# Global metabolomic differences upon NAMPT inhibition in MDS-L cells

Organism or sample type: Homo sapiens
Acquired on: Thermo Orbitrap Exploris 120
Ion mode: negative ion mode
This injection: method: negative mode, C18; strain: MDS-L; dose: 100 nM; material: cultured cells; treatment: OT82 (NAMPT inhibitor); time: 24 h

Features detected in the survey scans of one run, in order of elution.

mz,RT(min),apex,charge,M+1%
163.840,1.62,3.5e4,-,-
94.030,1.62,3.5e4,-,-
174.992,1.63,5.1e4,-,-
165.837,1.63,3.2e4,-,-
92.928,1.64,1.4e5,-,-
121.030,1.64,9.8e4,-,-
102.020,1.64,4.6e4,-,-
124.040,1.65,7.5e4,-,-
174.955,1.65,1.4e5,-,-
121.030,1.66,9.8e4,-,-
257.925,1.67,2.9e4,-,-
163.953,1.68,3.5e4,-,-
72.009,1.69,8.4e4,-,-
232.966,1.69,2.8e4,-,-
74.025,1.69,2.5e5,-,-
635.769,1.69,8.3e4,-,-
114.020,1.69,6.1e4,-,-
632.774,1.69,5.7e4,-,-
598.138,1.69,4.1e4,-,-
243.062,1.69,3.1e4,-,-
755.165,1.69,3.1e4,-,-
218.958,1.70,3.9e4,-,-
316.979,1.70,1.2e5,-,-
113.036,1.70,8.1e4,-,-
282.084,1.71,4.5e4,-,-
111.020,1.71,4.5e4,-,-
266.089,1.72,2.2e5,-,-
97.041,1.72,1.2e5,-,-
245.103,1.72,1.1e5,-,-
303.961,1.72,9.7e4,-,-
95.025,1.72,7.7e4,-,-
199.007,1.72,4.6e4,-,-
182.046,1.72,3.7e4,-,-
104.954,1.72,3.6e4,-,-
385.964,1.72,2.8e4,-,-
302.963,1.73,6.7e4,-,-
305.023,1.73,5.2e4,-,-
384.966,1.73,4.3e4,-,-
134.047,1.73,1.8e5,-,-
109.041,1.73,8.4e4,-,-
178.027,1.73,8.1e4,-,-
91.030,1.73,4.8e4,-,-
186.114,1.73,4.2e4,-,-
247.119,1.74,1.4e5,-,-
302.066,1.74,1.1e5,-,-
201.113,1.74,1.0e5,-,-
229.108,1.74,9.5e4,-,-
326.111,1.74,9.0e4,-,-
312.095,1.74,6.4e4,-,-
125.036,1.74,4.8e4,-,-
112.040,1.74,3.4e4,-,-
206.944,1.74,2.8e4,-,-
277.060,1.74,3.7e5,-,-
310.116,1.74,2.4e5,-,-
286.071,1.74,1.3e5,-,-
287.088,1.74,1.2e5,-,-
279.057,1.74,1.1e5,-,-
301.104,1.74,1.1e5,-,-
296.100,1.74,8.4e4,-,-
101.061,1.74,7.8e4,-,-
130.965,1.74,5.3e4,-,-
318.974,1.74,5.1e4,-,-
165.019,1.74,3.1e4,-,-
273.098,1.74,1.3e5,-,-
106.041,1.74,1.2e5,-,-
375.166,1.74,8.7e4,-,-
176.950,1.74,6.2e4,-,-
163.040,1.74,4.2e4,-,-
398.982,1.74,3.5e4,-,-
145.087,1.74,3.4e4,-,-
110.036,1.74,3.2e4,-,-
217.960,1.74,3.1e4,-,-
284.991,1.74,3.0e4,-,-
177.968,1.75,3.2e5,-,-
176.970,1.75,6.6e4,-,-
151.043,1.75,6.3e4,-,-
179.035,1.75,4.4e4,-,-
304.959,1.75,3.2e4,-,-
221.958,1.75,2.6e5,-,-
85.030,1.75,1.8e5,-,-
135.045,1.75,9.7e4,-,-
271.070,1.75,4.5e4,-,-
185.028,1.76,1.4e5,-,-
183.103,1.76,1.3e5,-,-
253.108,1.76,4.8e4,-,-
283.082,1.76,3.3e4,-,-
162.056,1.76,3.2e4,-,-
238.913,1.76,2.8e4,-,-
389.182,1.76,1.9e5,-,-
220.960,1.76,1.8e5,-,-
222.956,1.76,8.1e4,-,-
151.076,1.76,7.4e4,-,-
503.213,1.76,5.4e4,-,-
151.040,1.76,4.7e4,-,-
177.041,1.76,4.2e4,-,-
207.942,1.76,4.1e4,-,-
129.976,1.76,3.0e4,-,-
677.341,1.77,7.4e4,-,-
311.067,1.77,4.7e4,-,-
371.135,1.77,3.5e4,-,-
